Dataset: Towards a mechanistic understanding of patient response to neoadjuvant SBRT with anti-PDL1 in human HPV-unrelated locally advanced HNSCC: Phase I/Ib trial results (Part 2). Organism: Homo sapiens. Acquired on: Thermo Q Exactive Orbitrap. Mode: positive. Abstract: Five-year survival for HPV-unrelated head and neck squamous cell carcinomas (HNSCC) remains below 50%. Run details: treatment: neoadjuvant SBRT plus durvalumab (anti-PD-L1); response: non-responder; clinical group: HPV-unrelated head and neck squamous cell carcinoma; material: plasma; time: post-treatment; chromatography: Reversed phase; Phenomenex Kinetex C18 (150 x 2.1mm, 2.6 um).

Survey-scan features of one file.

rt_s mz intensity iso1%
163 79.990 7.5e3 -
163 795.608 7.1e3 -
163 735.572 6.0e3 -
163 122.924 5.5e3 -
163 814.627 5.2e3 -
163 770.566 4.8e3 -
163 840.521 4.6e3 -
163 140.011 4.4e3 -
163 792.551 4.1e3 -
163 746.603 3.7e3 68
163 176.143 3.0e3 -
163 717.590 2.9e3 -
163 819.571 2.9e3 -
163 106.951 2.8e3 -
163 785.083 2.6e3 -
163 818.565 2.2e3 -
163 123.941 2.0e3 -
163 550.627 1.5e3 -
164 496.339 7.9e3 -
164 866.538 4.7e3 -
164 90.507 4.6e3 -
164 771.572 4.2e3 -
164 838.629 3.1e3 -
164 797.083 3.0e3 -
164 745.591 3.0e3 -
164 429.372 3.0e3 -
164 864.519 2.9e3 -
164 753.053 2.7e3 -
164 305.303 2.7e3 -
164 658.509 2.6e3 -
164 140.991 2.6e3 -
164 890.538 2.4e3 -
164 745.621 2.4e3 -
164 326.378 2.2e3 -
164 781.052 2.2e3 -
164 772.617 2.1e3 -
164 226.951 1.9e3 -
164 129.066 2.5e3 -
165 132.035 5.6e3 -
165 614.483 3.3e3 -
165 820.581 2.7e3 -
165 252.174 1.8e3 -
165 285.334 1.6e3 -
165 178.991 3.7e3 -
165 165.113 2.4e3 -
165 185.988 1.8e3 -
165 147.076 1.5e3 -
166 476.274 8.4e3 27
166 770.601 4.3e3 -
166 224.988 2.8e3 -
166 809.082 2.4e3 -
166 720.588 2.2e3 -
166 817.590 2.2e3 -
166 105.953 3.9e4 -
166 176.953 3.8e3 -
167 701.558 4.2e4 -
167 454.292 3.5e4 24
167 490.290 9.8e3 -
167 217.979 7.2e3 -
167 443.334 6.9e3 -
167 744.553 5.5e3 -
167 570.457 3.5e3 -
167 774.598 3.4e3 -
167 112.519 3.0e3 -
167 766.536 2.6e3 -
167 175.954 2.5e3 -
167 98.984 2.1e3 -
167 218.978 2.0e3 -
167 198.017 1.8e3 -
167 743.068 1.6e3 -
167 364.356 1.3e3 -
167 468.308 3.8e4 28
167 85.084 9.8e3 -
167 796.524 9.3e3 44
167 394.352 8.4e3 26
167 438.378 7.5e3 28
167 526.431 7.1e3 -
167 798.539 6.8e3 33
167 210.127 6.5e3 -
167 355.281 5.7e3 -
167 399.308 5.2e3 -
167 824.555 5.1e3 52
167 746.568 4.3e3 -
167 822.537 4.1e3 -
167 797.622 3.6e3 -
167 346.009 3.2e3 -
167 848.553 3.0e3 -
167 834.653 2.8e3 -
167 774.541 2.8e3 -
167 172.975 2.7e3 -
167 570.355 2.4e3 -
167 754.060 2.3e3 -
167 774.656 2.3e3 -
167 184.069 2.2e3 -
167 820.617 2.2e3 -
167 121.023 2.1e3 -
167 293.097 1.9e3 -
167 741.529 1.8e3 -
167 846.540 1.7e3 -
167 125.084 1.6e3 -
168 482.404 7.8e3 27
168 281.247 5.0e3 -
168 350.326 4.6e3 -
168 143.118 4.1e3 -
168 339.162 3.4e3 -
168 158.986 3.2e3 -
168 801.681 2.8e3 -
168 132.102 2.4e3 -
168 130.095 2.4e3 -
168 226.035 2.4e3 -
168 793.591 2.2e3 -
168 553.389 2.2e3 -
168 214.180 2.1e3 -
168 120.102 1.9e3 -
168 116.070 1.9e3 -
168 148.112 1.4e3 -
168 139.050 1.4e3 -
168 337.167 1.2e4 -
168 258.279 4.5e3 -
168 790.571 3.6e3 -
168 377.326 3.3e3 -
168 818.603 2.4e3 -
168 89.115 1.4e3 -
168 91.006 1.3e3 -
169 480.308 3.4e4 28
169 163.133 8.1e3 -
169 156.991 7.3e3 -
169 700.571 3.9e3 -
169 531.407 3.2e3 -
169 112.896 2.8e3 -
169 87.092 1.3e3 -
169 216.986 1.2e3 -
169 131.533 3.8e4 -
169 79.990 8.8e3 -
169 117.066 6.4e3 -
169 122.924 5.0e3 -
169 76.039 4.8e3 -
169 82.048 3.8e3 -
169 123.941 3.5e3 -
169 112.021 2.8e3 -
169 745.557 2.7e3 -
169 133.033 2.2e3 -
169 94.052 2.2e3 -
169 167.101 1.2e3 -
170 132.531 1.5e4 -
170 86.096 1.1e4 -
170 502.290 8.3e3 31
170 111.522 6.4e3 -
170 106.950 2.7e3 -
170 85.067 2.5e3 -
170 108.081 2.1e3 -
170 375.214 2.0e3 -
170 127.086 1.8e3 -
170 544.339 2.3e5 32
170 269.226 1.5e5 23
170 566.321 5.1e4 30
170 582.295 5.2e3 -
170 797.587 4.9e3 -
170 482.360 3.2e3 -
170 107.070 3.1e3 -
170 600.279 2.6e3 -
170 125.000 2.2e3 -
170 781.616 1.8e3 -
171 71.060 1.0e4 -
171 100.039 5.6e3 -
171 624.279 4.1e3 -
171 131.082 2.0e3 -
171 121.063 1.8e3 -
171 84.057 1.6e4 -
171 122.071 1.6e4 -
171 104.107 1.5e4 -
171 161.082 1.2e4 -
171 163.098 1.1e4 -
171 138.066 6.7e3 -
171 124.050 6.7e3 -
171 152.082 5.9e3 -
171 134.071 4.7e3 -
171 137.082 4.3e3 -
171 182.022 3.2e3 -
171 154.097 3.1e3 -
171 135.066 3.0e3 -
171 135.079 2.8e3 -
171 707.541 2.2e3 -
172 520.339 1.7e5 28
172 84.064 1.1e5 -
172 704.577 4.7e4 -
172 105.953 4.0e4 -
172 542.321 3.3e4 30
172 102.066 3.2e4 -
172 256.263 3.2e4 -
172 223.988 2.7e4 -
172 702.562 2.2e4 -
172 215.983 1.5e4 -
172 226.012 1.2e4 -
172 730.537 9.1e3 -
172 796.617 7.7e3 -
172 183.010 7.1e3 -
172 90.507 4.1e3 -
172 779.539 3.7e3 -
172 512.334 2.8e3 -
